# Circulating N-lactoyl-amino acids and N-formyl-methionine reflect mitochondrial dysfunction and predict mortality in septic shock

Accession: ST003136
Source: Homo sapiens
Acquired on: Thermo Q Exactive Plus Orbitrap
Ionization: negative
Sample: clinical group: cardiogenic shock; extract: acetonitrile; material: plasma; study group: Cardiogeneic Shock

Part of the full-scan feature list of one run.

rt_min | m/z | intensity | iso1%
4.91 | 286.978 | 1.4e5 | -
4.91 | 150.017 | 1.4e5 | -
4.91 | 210.039 | 1.4e5 | -
4.91 | 334.095 | 1.3e5 | -
4.91 | 623.022 | 1.2e5 | -
4.91 | 194.906 | 1.2e5 | -
4.91 | 285.095 | 1.2e5 | -
4.91 | 310.115 | 1.1e5 | -
4.91 | 338.109 | 1.1e5 | -
4.91 | 183.963 | 8.9e4 | -
4.91 | 125.005 | 8.1e4 | -
4.91 | 480.053 | 7.8e4 | -
4.91 | 491.999 | 6.3e4 | -
4.91 | 411.032 | 5.1e4 | -
4.91 | 319.103 | 4.9e4 | -
4.91 | 187.991 | 4.2e4 | -
4.91 | 364.093 | 3.9e4 | -
4.93 | 97.041 | 3.8e5 | -
4.93 | 181.966 | 2.8e5 | -
4.93 | 206.011 | 2.4e5 | -
4.93 | 292.140 | 2.4e5 | -
4.93 | 298.160 | 2.3e5 | -
4.93 | 116.114 | 1.7e5 | -
4.93 | 185.057 | 1.4e5 | -
4.93 | 164.000 | 1.3e5 | -
4.93 | 175.018 | 8.6e4 | -
4.93 | 335.649 | 8.3e4 | -
4.93 | 145.051 | 5.3e4 | -
4.93 | 156.001 | 3.8e4 | -
4.94 | 130.051 | 4.7e5 | 5
4.94 | 208.985 | 1.6e5 | -
4.94 | 334.081 | 7.1e4 | -
4.94 | 123.962 | 7.0e4 | -
4.94 | 288.014 | 5.1e4 | -
4.94 | 141.023 | 4.5e4 | -
4.96 | 121.030 | 4.7e5 | -
4.96 | 292.072 | 1.4e5 | -
4.96 | 122.024 | 1.0e5 | -
4.96 | 247.094 | 4.7e4 | -
4.96 | 100.986 | 4.3e4 | -
4.98 | 293.069 | 5.7e5 | 10
4.98 | 169.062 | 2.4e5 | -
4.98 | 213.113 | 1.6e5 | -
4.98 | 158.119 | 1.3e5 | -
4.98 | 230.115 | 7.2e4 | -
4.98 | 202.109 | 5.9e4 | -
5.00 | 245.043 | 5.3e5 | -
5.00 | 193.018 | 4.9e5 | -
5.00 | 116.973 | 3.0e5 | -
5.00 | 299.089 | 2.8e5 | -
5.00 | 287.161 | 2.2e5 | -
5.00 | 261.029 | 2.2e5 | -
5.00 | 160.062 | 2.1e5 | -
5.00 | 247.041 | 1.7e5 | -
5.00 | 209.067 | 8.3e4 | -
5.00 | 115.053 | 7.3e4 | -
5.00 | 332.130 | 6.8e4 | -
5.00 | 158.989 | 5.0e4 | -
5.00 | 275.144 | 4.4e4 | -
5.02 | 360.097 | 5.4e5 | -
5.02 | 285.083 | 5.2e5 | -
5.02 | 366.118 | 3.3e5 | -
5.02 | 159.066 | 2.9e5 | -
5.02 | 142.051 | 2.8e5 | -
5.02 | 124.002 | 2.5e5 | -
5.02 | 506.135 | 1.3e5 | -
5.02 | 118.970 | 1.3e5 | -
5.02 | 369.121 | 1.2e5 | -
5.02 | 138.020 | 6.6e4 | -
5.04 | 103.004 | 7.9e5 | -
5.04 | 82.954 | 7.8e5 | -
5.04 | 187.073 | 7.5e5 | -
5.04 | 308.135 | 5.8e5 | -
5.04 | 132.067 | 5.4e5 | -
5.04 | 314.156 | 4.5e5 | -
5.04 | 291.103 | 4.2e5 | -
5.04 | 304.071 | 3.7e5 | -
5.04 | 299.136 | 3.7e5 | -
5.04 | 310.091 | 3.4e5 | -
5.04 | 231.099 | 2.9e5 | -
5.04 | 278.062 | 2.5e5 | -
5.04 | 264.035 | 2.4e5 | -
5.04 | 172.098 | 2.1e5 | -
5.04 | 359.177 | 1.8e5 | -
5.04 | 210.075 | 1.6e5 | -
5.04 | 73.019 | 1.4e5 | -
5.04 | 332.166 | 1.4e5 | -
5.04 | 324.094 | 9.6e4 | -
5.04 | 360.066 | 8.3e4 | -
5.04 | 78.986 | 6.4e4 | -
5.06 | 125.024 | 6.4e5 | -
5.06 | 215.042 | 5.3e5 | -
5.06 | 129.019 | 4.3e5 | -
5.06 | 220.945 | 3.9e5 | -
5.06 | 199.098 | 2.8e5 | -
5.06 | 84.951 | 2.7e5 | -
5.06 | 185.057 | 2.7e5 | -
5.06 | 305.023 | 2.6e5 | -
5.06 | 353.157 | 2.3e5 | -
5.06 | 223.062 | 2.2e5 | -
